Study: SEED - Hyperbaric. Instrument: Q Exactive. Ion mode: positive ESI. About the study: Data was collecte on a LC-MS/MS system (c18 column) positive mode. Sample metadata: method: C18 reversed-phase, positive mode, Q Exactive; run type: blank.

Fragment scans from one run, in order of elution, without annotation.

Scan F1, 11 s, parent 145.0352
56.965 = 39, 84.960 = 999, 85.963 = 21, 97.008 = 24
99.044 = 24, 102.970 = 251, 120.981 = 119, 121.966 = 71
122.019 = 362

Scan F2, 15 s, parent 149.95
82.947 = 47, 99.003 = 134, 100.024 = 42, 105.963 = 999
107.950 = 35, 122.019 = 450, 125.961 = 57, 128.019 = 81
130.967 = 44, 132.004 = 98

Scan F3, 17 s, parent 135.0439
84.960 = 659, 97.008 = 185, 99.003 = 116, 102.970 = 164
111.023 = 107, 113.019 = 384, 120.024 = 136, 120.981 = 87
122.019 = 999, 135.044 = 61

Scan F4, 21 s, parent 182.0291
72.937 = 78, 113.964 = 740, 116.966 = 126, 130.982 = 193
131.974 = 385, 141.959 = 123, 144.997 = 134, 156.997 = 74
159.013 = 999, 159.969 = 167

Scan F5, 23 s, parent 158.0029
55.935 = 126, 84.960 = 163, 97.008 = 406, 106.992 = 375
111.968 = 72, 125.003 = 999, 128.951 = 127, 135.945 = 56
146.961 = 99, 153.956 = 54

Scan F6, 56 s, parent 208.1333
69.916 = 26, 84.960 = 999, 102.970 = 175, 120.981 = 100
125.986 = 129, 143.997 = 386, 149.060 = 434, 184.969 = 112
203.938 = 109, 208.133 = 230

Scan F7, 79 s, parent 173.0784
84.960 = 85, 122.019 = 576, 125.961 = 84, 130.040 = 88
130.966 = 103, 132.003 = 176, 148.977 = 350, 149.962 = 120
150.014 = 999, 173.079 = 219

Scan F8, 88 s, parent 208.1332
84.960 = 999, 102.970 = 193, 107.049 = 38, 120.981 = 97
125.986 = 172, 143.997 = 380, 149.060 = 324, 162.007 = 38
184.969 = 141, 208.133 = 237

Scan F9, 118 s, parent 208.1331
84.960 = 999, 102.970 = 196, 120.981 = 82, 125.986 = 161
143.997 = 373, 149.060 = 304, 162.007 = 30, 184.969 = 79
185.987 = 24, 208.133 = 258

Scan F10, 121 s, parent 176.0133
55.935 = 303, 97.008 = 198, 106.992 = 329, 114.972 = 232
125.003 = 999, 128.951 = 594, 135.945 = 320, 146.961 = 587
153.955 = 318, 158.003 = 183

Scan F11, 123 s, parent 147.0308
64.928 = 46, 84.960 = 241, 88.953 = 591, 97.008 = 200
106.963 = 113, 120.023 = 60, 122.019 = 197, 123.965 = 313
124.015 = 999, 142.025 = 134

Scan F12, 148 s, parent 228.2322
55.935 = 41, 116.071 = 141, 123.945 = 50, 128.951 = 99
155.884 = 49, 163.941 = 283, 181.951 = 276, 228.232 = 999

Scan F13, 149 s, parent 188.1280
79.054 = 79, 83.086 = 135, 97.101 = 296, 107.085 = 379
124.112 = 121, 125.096 = 409, 135.080 = 306, 142.123 = 191
153.091 = 215, 170.118 = 999

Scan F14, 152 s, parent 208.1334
84.960 = 999, 102.970 = 194, 120.980 = 111, 125.986 = 161
143.997 = 444, 149.060 = 135, 162.008 = 62, 184.969 = 30
208.134 = 96

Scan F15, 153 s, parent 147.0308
84.960 = 219, 88.953 = 385, 97.008 = 95, 106.963 = 103
122.019 = 142, 123.023 = 44, 123.965 = 275, 124.015 = 999
124.974 = 41, 142.026 = 133

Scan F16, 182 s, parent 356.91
53.899 = 41, 54.016 = 44, 90.977 = 999, 220.935 = 609
288.922 = 246, 320.288 = 50

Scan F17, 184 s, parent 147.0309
64.928 = 52, 84.960 = 279, 88.953 = 374, 97.008 = 127
106.963 = 58, 122.019 = 175, 123.023 = 96, 123.965 = 416
124.015 = 999, 142.025 = 138

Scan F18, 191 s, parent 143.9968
56.965 = 61, 70.013 = 35, 79.018 = 275, 84.960 = 999
88.023 = 207, 88.039 = 38, 102.970 = 253, 120.981 = 137
121.966 = 44, 122.019 = 232

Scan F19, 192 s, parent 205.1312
96.964 = 45, 116.053 = 62, 126.054 = 44, 128.950 = 49
139.982 = 159, 141.978 = 75, 157.017 = 44, 178.120 = 585
182.956 = 53, 205.132 = 999

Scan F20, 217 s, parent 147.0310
83.013 = 43, 84.081 = 152, 84.960 = 319, 88.953 = 251
97.008 = 63, 102.970 = 55, 122.019 = 172, 123.965 = 457
124.015 = 999, 142.025 = 150

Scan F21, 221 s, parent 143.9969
56.965 = 92, 70.013 = 61, 79.018 = 611, 84.960 = 999
88.023 = 409, 98.096 = 41, 102.970 = 238, 120.981 = 115
121.966 = 53, 122.019 = 250

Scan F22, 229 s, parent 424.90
80.922 = 44, 90.977 = 999, 216.815 = 43, 220.935 = 577
221.000 = 59, 288.922 = 201, 340.006 = 56

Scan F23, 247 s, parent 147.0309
64.928 = 111, 84.081 = 93, 84.960 = 376, 88.953 = 232
97.008 = 110, 102.970 = 102, 122.019 = 221, 123.964 = 691
124.015 = 999, 142.025 = 179

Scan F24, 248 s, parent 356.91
71.887 = 23, 90.977 = 999, 158.963 = 23, 220.935 = 639
288.921 = 202

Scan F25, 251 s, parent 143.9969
56.965 = 112, 70.013 = 94, 79.018 = 896, 84.960 = 999
88.023 = 594, 98.097 = 41, 102.970 = 231, 120.981 = 113
121.966 = 86, 122.019 = 247

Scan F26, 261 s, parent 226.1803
83.086 = 47, 84.960 = 266, 90.977 = 999, 102.970 = 43
143.997 = 103, 158.964 = 75, 162.008 = 331, 163.003 = 43
180.174 = 87, 226.180 = 124

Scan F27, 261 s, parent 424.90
90.977 = 999, 140.048 = 29, 220.935 = 798, 288.922 = 275
295.816 = 41, 304.720 = 30, 349.679 = 34

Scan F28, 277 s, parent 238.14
89.060 = 187, 90.977 = 141, 106.864 = 68, 107.967 = 85
116.020 = 66, 154.802 = 69, 162.892 = 88, 178.122 = 999
229.746 = 80

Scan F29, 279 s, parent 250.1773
50.021 = 55, 56.010 = 49, 59.050 = 158, 63.922 = 63
75.956 = 58, 101.867 = 60, 250.178 = 999

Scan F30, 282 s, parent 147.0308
64.928 = 108, 83.013 = 50, 84.081 = 50, 84.960 = 301
88.953 = 168, 102.970 = 56, 122.019 = 145, 123.964 = 991
124.015 = 999, 142.026 = 102

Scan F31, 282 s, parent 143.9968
56.965 = 122, 70.013 = 131, 79.018 = 999, 84.960 = 825
88.023 = 639, 98.096 = 48, 102.970 = 202, 120.981 = 106
121.966 = 100, 122.019 = 172

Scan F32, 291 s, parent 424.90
86.097 = 25, 90.977 = 999, 102.138 = 25, 158.964 = 27
220.935 = 635, 288.921 = 331

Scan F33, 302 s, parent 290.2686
56.050 = 52, 57.070 = 28, 58.066 = 45, 74.060 = 77
88.076 = 79, 118.086 = 36, 122.081 = 75, 242.248 = 383
243.251 = 32, 290.269 = 999

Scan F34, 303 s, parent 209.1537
84.960 = 677, 85.963 = 84, 102.970 = 171, 120.981 = 59
125.986 = 89, 143.997 = 202, 145.001 = 108, 149.060 = 90
193.122 = 52, 209.154 = 999

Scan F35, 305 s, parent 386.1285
106.065 = 58, 108.044 = 61, 156.012 = 85, 215.093 = 39
229.108 = 530, 230.116 = 244, 231.124 = 311, 293.070 = 51
320.151 = 50, 386.128 = 999

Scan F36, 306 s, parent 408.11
80.948 = 264, 90.977 = 482, 152.140 = 58, 307.290 = 70
408.111 = 999

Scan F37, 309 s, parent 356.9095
90.977 = 999, 158.964 = 55, 220.935 = 582, 288.923 = 172

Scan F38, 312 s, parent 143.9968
56.965 = 108, 70.013 = 127, 79.018 = 999, 84.960 = 514
88.023 = 640, 98.096 = 38, 102.970 = 120, 120.981 = 63
121.966 = 125, 122.019 = 103

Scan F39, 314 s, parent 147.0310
64.928 = 146, 84.081 = 48, 84.960 = 190, 88.953 = 104
105.954 = 121, 118.065 = 34, 122.019 = 43, 123.964 = 999
124.015 = 709, 142.026 = 116

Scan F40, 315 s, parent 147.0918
64.928 = 159, 84.081 = 80, 84.960 = 151, 88.953 = 95
105.954 = 68, 122.019 = 34, 123.964 = 999, 124.015 = 561
142.025 = 87, 147.092 = 549

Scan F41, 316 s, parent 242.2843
57.070 = 146, 71.086 = 216, 130.159 = 87, 131.974 = 6
159.970 = 7, 177.980 = 6, 202.039 = 5, 242.284 = 999

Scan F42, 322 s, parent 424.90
90.977 = 999, 158.965 = 28, 220.935 = 711, 288.922 = 259

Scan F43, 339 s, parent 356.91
90.977 = 999, 220.935 = 694, 288.921 = 238

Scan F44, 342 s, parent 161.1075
68.084 = 62, 84.960 = 733, 102.970 = 102, 113.964 = 78
119.060 = 67, 120.056 = 109, 121.063 = 85, 130.880 = 66
132.969 = 78, 161.107 = 999

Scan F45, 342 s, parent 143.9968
56.965 = 113, 62.929 = 69, 70.013 = 113, 79.018 = 999
84.960 = 312, 88.023 = 604, 102.970 = 73, 120.981 = 40
121.966 = 486, 122.019 = 58

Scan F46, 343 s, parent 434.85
73.044 = 56, 90.977 = 999, 148.109 = 53, 158.899 = 58
186.193 = 51, 204.879 = 49, 220.935 = 526, 288.921 = 116
397.208 = 52

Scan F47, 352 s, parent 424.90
90.977 = 999, 220.935 = 645, 288.921 = 279

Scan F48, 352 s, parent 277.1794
57.070 = 567, 90.977 = 88, 147.044 = 738, 148.048 = 22
165.055 = 999, 166.058 = 25, 203.106 = 224, 221.118 = 453
259.169 = 32

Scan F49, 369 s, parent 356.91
90.977 = 999, 220.935 = 640, 288.922 = 182

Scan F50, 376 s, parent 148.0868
64.928 = 299, 80.948 = 42, 88.953 = 56, 105.034 = 54
120.055 = 50, 121.076 = 46, 123.964 = 971, 124.015 = 123
124.968 = 149, 148.087 = 999

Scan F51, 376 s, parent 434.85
67.011 = 51, 90.977 = 999, 220.934 = 572, 261.233 = 46
288.922 = 188, 365.073 = 46

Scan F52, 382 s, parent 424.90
90.977 = 999, 158.964 = 20, 220.935 = 693, 288.921 = 336

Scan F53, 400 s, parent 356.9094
90.977 = 999, 220.935 = 617, 288.921 = 219

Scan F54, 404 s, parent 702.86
90.977 = 558, 158.964 = 657, 168.050 = 47, 226.952 = 999
362.928 = 166, 372.913 = 58, 467.510 = 63, 535.273 = 46
607.340 = 48

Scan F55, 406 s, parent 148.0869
64.928 = 246, 80.948 = 30, 84.081 = 41, 88.952 = 26
105.033 = 78, 105.954 = 99, 123.964 = 999, 124.015 = 39
124.968 = 137, 148.087 = 430

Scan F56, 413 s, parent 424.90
89.060 = 24, 90.977 = 999, 158.965 = 38, 220.935 = 698
288.922 = 385

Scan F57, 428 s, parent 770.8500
90.977 = 460, 94.087 = 37, 158.964 = 691, 226.951 = 999
362.926 = 203, 707.514 = 53

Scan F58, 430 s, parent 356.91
90.977 = 999, 220.935 = 638, 288.921 = 176

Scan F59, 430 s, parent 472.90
64.978 = 999, 80.879 = 44, 90.977 = 238, 200.952 = 867

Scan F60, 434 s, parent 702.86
57.966 = 23, 89.060 = 38, 90.977 = 595, 133.085 = 30
158.964 = 605, 226.952 = 999, 362.926 = 108, 486.184 = 32
510.383 = 33

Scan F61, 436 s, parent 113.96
71.029 = 999, 72.937 = 280, 80.035 = 277, 90.001 = 187
90.948 = 104, 91.001 = 160, 96.081 = 57, 99.006 = 168
100.006 = 118, 100.024 = 45

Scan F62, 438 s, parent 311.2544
90.977 = 846, 106.950 = 76, 107.967 = 652, 158.964 = 276
189.961 = 61, 256.890 = 69, 311.255 = 999

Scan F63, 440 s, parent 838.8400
90.977 = 424, 158.964 = 536, 203.166 = 45, 226.952 = 999
362.927 = 194, 430.908 = 63, 445.345 = 62

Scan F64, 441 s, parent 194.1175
58.066 = 197, 107.049 = 30, 135.044 = 614, 136.048 = 22
194.118 = 999

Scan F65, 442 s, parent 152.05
59.073 = 172, 88.004 = 999, 89.002 = 219, 97.010 = 680
98.007 = 142, 100.014 = 210, 111.020 = 168, 115.964 = 262
133.975 = 187, 152.047 = 484

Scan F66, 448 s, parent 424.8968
90.977 = 999, 135.085 = 20, 220.935 = 621, 288.922 = 334

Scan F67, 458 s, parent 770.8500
90.977 = 564, 158.964 = 681, 208.906 = 40, 226.952 = 999
357.235 = 42, 362.927 = 184, 400.212 = 39, 430.914 = 61
454.310 = 38, 638.507 = 39

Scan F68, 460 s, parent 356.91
90.977 = 999, 174.008 = 23, 220.935 = 590, 242.222 = 21
277.345 = 20, 288.922 = 306, 307.959 = 25, 309.899 = 32
310.899 = 25, 330.109 = 21

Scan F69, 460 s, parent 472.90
64.978 = 999, 66.927 = 25, 90.977 = 159, 111.878 = 31
119.109 = 26, 184.889 = 42, 200.953 = 721, 261.174 = 35

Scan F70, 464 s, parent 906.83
90.977 = 300, 158.964 = 558, 226.952 = 999, 362.927 = 84
391.724 = 52, 424.678 = 50, 430.916 = 74, 433.853 = 69
515.459 = 55, 619.521 = 57

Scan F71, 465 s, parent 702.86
90.977 = 458, 158.964 = 512, 226.952 = 999, 294.938 = 31
362.926 = 116

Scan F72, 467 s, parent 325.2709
58.870 = 52, 59.834 = 53, 68.354 = 59, 70.261 = 60
77.679 = 63, 80.948 = 166, 97.462 = 65, 102.217 = 57
112.272 = 70, 325.270 = 999

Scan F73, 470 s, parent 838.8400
52.907 = 22, 75.952 = 25, 90.977 = 390, 158.964 = 533
212.100 = 30, 226.952 = 999, 362.926 = 171, 430.915 = 48

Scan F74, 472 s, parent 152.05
59.073 = 170, 88.004 = 999, 89.002 = 165, 97.010 = 563
98.007 = 152, 100.014 = 151, 111.020 = 188, 115.964 = 254
133.975 = 145, 152.047 = 561

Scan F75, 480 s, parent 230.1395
80.009 = 35, 100.998 = 38, 109.867 = 36, 111.113 = 35
148.087 = 69, 165.963 = 67, 184.889 = 348, 189.114 = 53
230.140 = 999

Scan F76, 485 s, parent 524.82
153.812 = 67, 184.889 = 999, 252.877 = 744, 320.864 = 429

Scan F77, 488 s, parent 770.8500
90.977 = 506, 144.109 = 21, 158.964 = 639, 226.952 = 999
256.983 = 23, 294.938 = 26, 362.928 = 140, 386.755 = 22
395.287 = 24, 726.889 = 24

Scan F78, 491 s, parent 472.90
64.978 = 999, 82.053 = 34, 90.977 = 159, 200.952 = 978
282.154 = 43

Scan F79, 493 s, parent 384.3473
57.070 = 113, 69.070 = 153, 81.070 = 265, 83.086 = 342
95.086 = 138, 97.101 = 383, 149.133 = 118, 303.305 = 261
321.316 = 251, 338.342 = 999

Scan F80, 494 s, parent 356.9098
62.914 = 65, 90.977 = 999, 100.030 = 67, 130.078 = 69
220.935 = 696, 288.923 = 103, 310.902 = 85

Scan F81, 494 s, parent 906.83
90.977 = 521, 120.147 = 40, 158.964 = 595, 226.952 = 999
244.297 = 45, 303.011 = 41, 362.927 = 149, 430.915 = 74
573.875 = 49, 644.655 = 42

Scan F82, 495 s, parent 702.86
90.977 = 468, 158.964 = 494, 226.952 = 999, 294.938 = 28
362.925 = 143

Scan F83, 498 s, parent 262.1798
50.076 = 49, 50.911 = 59, 58.066 = 87, 79.012 = 63
90.977 = 354, 130.059 = 75, 164.878 = 74, 199.217 = 66
262.180 = 999

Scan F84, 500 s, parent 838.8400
90.977 = 400, 158.964 = 437, 182.870 = 21, 198.812 = 23
226.952 = 999, 362.927 = 157, 430.400 = 27, 430.914 = 95
446.670 = 26, 481.192 = 25

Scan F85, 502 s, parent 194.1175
58.066 = 182, 107.049 = 29, 135.044 = 582, 136.048 = 23
194.118 = 999

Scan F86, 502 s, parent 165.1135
59.061 = 69, 83.061 = 157, 107.060 = 336, 120.081 = 999
124.087 = 740, 125.071 = 31, 125.082 = 29, 131.049 = 28
148.087 = 343, 165.113 = 203

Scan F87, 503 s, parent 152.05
58.066 = 207, 59.073 = 280, 88.004 = 966, 89.002 = 175
97.010 = 636, 98.007 = 119, 100.014 = 229, 111.020 = 246
115.964 = 271, 152.047 = 999

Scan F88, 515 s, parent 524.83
53.972 = 30, 98.998 = 38, 184.889 = 999, 208.773 = 35
252.876 = 745, 277.955 = 39, 320.864 = 376, 342.270 = 42
446.970 = 42

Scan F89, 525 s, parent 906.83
90.977 = 389, 124.907 = 45, 158.964 = 636, 195.097 = 44
226.952 = 999, 300.164 = 49, 362.927 = 193, 430.915 = 167
438.784 = 46, 593.944 = 52

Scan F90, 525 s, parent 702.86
90.977 = 578, 158.964 = 576, 226.952 = 999, 227.954 = 24
294.938 = 29, 362.926 = 141

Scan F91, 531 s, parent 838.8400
71.100 = 23, 90.977 = 390, 158.964 = 505, 226.952 = 999
294.938 = 40, 362.927 = 165, 428.313 = 28, 430.913 = 65
788.075 = 33

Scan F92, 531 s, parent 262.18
58.066 = 285, 189.092 = 67, 262.180 = 999

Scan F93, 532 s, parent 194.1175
58.066 = 192, 107.049 = 32, 135.044 = 600, 136.048 = 20
194.118 = 999

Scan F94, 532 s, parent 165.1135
59.061 = 80, 83.061 = 145, 107.060 = 377, 120.081 = 646
124.087 = 999, 125.071 = 83, 125.082 = 55, 148.087 = 356
165.114 = 237

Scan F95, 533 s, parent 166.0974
83.060 = 96, 84.960 = 41, 107.061 = 167, 120.081 = 565
124.087 = 999, 125.071 = 77, 125.082 = 47, 125.090 = 40
148.087 = 220, 166.098 = 274

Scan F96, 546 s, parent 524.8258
58.018 = 35, 64.983 = 32, 114.990 = 33, 184.889 = 999
185.889 = 50, 252.876 = 847, 253.876 = 49, 320.863 = 491

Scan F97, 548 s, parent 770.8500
90.977 = 491, 158.964 = 638, 226.952 = 999, 362.927 = 149
385.038 = 24, 430.911 = 40, 478.863 = 30, 496.086 = 26
544.951 = 34, 633.119 = 25

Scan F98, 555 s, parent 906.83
63.967 = 44, 90.977 = 418, 158.964 = 493, 226.952 = 999
255.120 = 56, 362.926 = 219, 430.913 = 97, 863.880 = 80

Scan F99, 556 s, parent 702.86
90.977 = 484, 158.964 = 565, 226.952 = 999, 294.937 = 64
362.928 = 149

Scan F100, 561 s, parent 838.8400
60.946 = 31, 67.956 = 34, 90.977 = 547, 158.964 = 588
226.951 = 999, 256.075 = 46, 294.936 = 59, 362.928 = 176
430.912 = 73, 511.003 = 44
